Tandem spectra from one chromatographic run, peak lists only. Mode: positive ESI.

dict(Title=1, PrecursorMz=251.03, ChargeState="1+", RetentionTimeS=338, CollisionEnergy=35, mz=np.array([118.97, 190.95, 209.06, 233.00, 234.08]), intensity=np.array([23, 100, 59, 5, 7]))

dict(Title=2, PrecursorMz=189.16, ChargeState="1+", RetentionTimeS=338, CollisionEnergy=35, mz=np.array([59.93, 83.98, 130.06, 172.20]), intensity=np.array([19, 10, 100, 3]))

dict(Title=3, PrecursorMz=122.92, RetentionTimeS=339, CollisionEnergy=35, mz=np.array([80.33, 81.05, 82.07, 88.21, 93.15, 94.93, 96.95, 110.48, 113.07, 114.15]), intensity=np.array([18, 34, 10, 14, 14, 100, 7, 13, 25, 49]))

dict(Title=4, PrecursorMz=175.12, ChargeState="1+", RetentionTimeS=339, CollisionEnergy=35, mz=np.array([59.90, 69.97, 112.00, 113.11, 114.06, 115.99, 117.01, 130.07, 131.17, 140.10, 157.15, 158.12, 159.07]), intensity=np.array([49, 12, 8, 2, 5, 64, 4, 40, 3, 3, 72, 100, 6]))

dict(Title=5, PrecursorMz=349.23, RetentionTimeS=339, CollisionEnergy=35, mz=np.array([175.14, 213.17, 251.07]), intensity=np.array([100, 4, 4]))

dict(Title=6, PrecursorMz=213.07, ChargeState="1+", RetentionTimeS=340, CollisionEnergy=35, mz=np.array([195.10, 196.09]), intensity=np.array([17, 100]))

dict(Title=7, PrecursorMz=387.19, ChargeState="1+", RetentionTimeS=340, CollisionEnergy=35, mz=np.array([196.07, 213.03]), intensity=np.array([8, 100]))

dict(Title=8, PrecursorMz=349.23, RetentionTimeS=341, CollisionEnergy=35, mz=np.array([175.15, 213.06, 251.10]), intensity=np.array([100, 12, 8]))

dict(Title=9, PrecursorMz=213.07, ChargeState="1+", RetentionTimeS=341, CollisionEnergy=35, mz=np.array([195.09, 196.10]), intensity=np.array([17, 100]))

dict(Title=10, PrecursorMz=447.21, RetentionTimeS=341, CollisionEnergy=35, mz=np.array([251.21, 315.09, 349.03, 363.15, 428.86]), intensity=np.array([4, 2, 100, 10, 8]))

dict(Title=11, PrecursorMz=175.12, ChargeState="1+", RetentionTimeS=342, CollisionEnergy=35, mz=np.array([60.05, 69.98, 112.10, 113.12, 114.06, 116.01, 117.06, 130.02, 131.08, 140.06, 157.10, 158.12, 159.21]), intensity=np.array([47, 11, 7, 2, 4, 57, 4, 38, 3, 3, 66, 100, 6]))

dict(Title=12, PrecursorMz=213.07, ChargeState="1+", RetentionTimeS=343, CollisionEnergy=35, mz=np.array([195.09, 196.07]), intensity=np.array([16, 100]))

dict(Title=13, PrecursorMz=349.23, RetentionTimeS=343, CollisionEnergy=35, mz=np.array([175.13, 213.16, 251.07]), intensity=np.array([100, 12, 10]))

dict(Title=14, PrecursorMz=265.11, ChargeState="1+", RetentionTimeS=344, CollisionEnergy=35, mz=np.array([122.08, 133.16]), intensity=np.array([2, 100]))

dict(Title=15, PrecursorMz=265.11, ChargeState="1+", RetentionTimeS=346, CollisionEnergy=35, mz=np.array([122.05, 133.06, 144.00]), intensity=np.array([7, 100, 4]))

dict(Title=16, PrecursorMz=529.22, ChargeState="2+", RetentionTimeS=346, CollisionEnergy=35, mz=np.array([397.22, 431.16, 483.20, 485.38, 512.21]), intensity=np.array([6, 100, 38, 5, 24]))

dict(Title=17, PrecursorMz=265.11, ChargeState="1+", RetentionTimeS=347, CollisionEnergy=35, mz=np.array([122.06, 132.97, 144.03]), intensity=np.array([25, 100, 13]))

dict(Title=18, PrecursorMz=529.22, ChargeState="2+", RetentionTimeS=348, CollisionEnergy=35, mz=np.array([269.52, 343.39, 413.28, 429.26, 431.10]), intensity=np.array([7, 3, 10, 9, 100]))

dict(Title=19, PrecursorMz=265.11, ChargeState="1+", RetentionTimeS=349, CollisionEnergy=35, mz=np.array([122.04, 133.12, 144.05, 156.09]), intensity=np.array([100, 75, 51, 4]))

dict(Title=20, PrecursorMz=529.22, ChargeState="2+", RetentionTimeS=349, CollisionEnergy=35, mz=np.array([175.24, 329.61, 342.52, 396.82, 431.18, 505.94, 509.25, 511.12, 512.29]), intensity=np.array([7, 17, 7, 7, 100, 16, 10, 36, 6]))

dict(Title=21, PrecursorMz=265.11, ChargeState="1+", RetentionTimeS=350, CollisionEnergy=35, mz=np.array([122.04, 133.04, 144.03, 156.00]), intensity=np.array([100, 23, 50, 4]))

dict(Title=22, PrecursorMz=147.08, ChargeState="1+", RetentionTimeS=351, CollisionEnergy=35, mz=np.array([130.01]), intensity=np.array([100]))

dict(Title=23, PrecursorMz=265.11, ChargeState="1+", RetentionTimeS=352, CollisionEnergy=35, mz=np.array([122.04, 133.02, 144.03, 156.11]), intensity=np.array([100, 5, 41, 3]))

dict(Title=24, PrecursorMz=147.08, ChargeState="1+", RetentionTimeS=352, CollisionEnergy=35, mz=np.array([130.03]), intensity=np.array([100]))

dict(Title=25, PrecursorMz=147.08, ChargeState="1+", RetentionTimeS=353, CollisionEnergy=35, mz=np.array([130.02]), intensity=np.array([100]))

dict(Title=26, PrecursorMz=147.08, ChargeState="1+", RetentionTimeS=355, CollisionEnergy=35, mz=np.array([130.04]), intensity=np.array([100]))

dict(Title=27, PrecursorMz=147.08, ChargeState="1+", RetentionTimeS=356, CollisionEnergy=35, mz=np.array([130.05]), intensity=np.array([100]))

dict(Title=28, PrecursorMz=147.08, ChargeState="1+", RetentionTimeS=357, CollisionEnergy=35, mz=np.array([129.99]), intensity=np.array([100]))

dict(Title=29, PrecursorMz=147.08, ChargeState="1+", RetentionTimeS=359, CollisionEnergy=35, mz=np.array([129.98]), intensity=np.array([100]))

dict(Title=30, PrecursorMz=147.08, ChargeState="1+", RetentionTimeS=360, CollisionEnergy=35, mz=np.array([130.05]), intensity=np.array([100]))

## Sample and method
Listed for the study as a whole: Medicago truncatula, blank sample
Mass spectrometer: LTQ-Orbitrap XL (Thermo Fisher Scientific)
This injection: tissue: shoot; cultivar: Jemalong A17; organism: Medicago truncatula; treatment: 34S-labeled
Data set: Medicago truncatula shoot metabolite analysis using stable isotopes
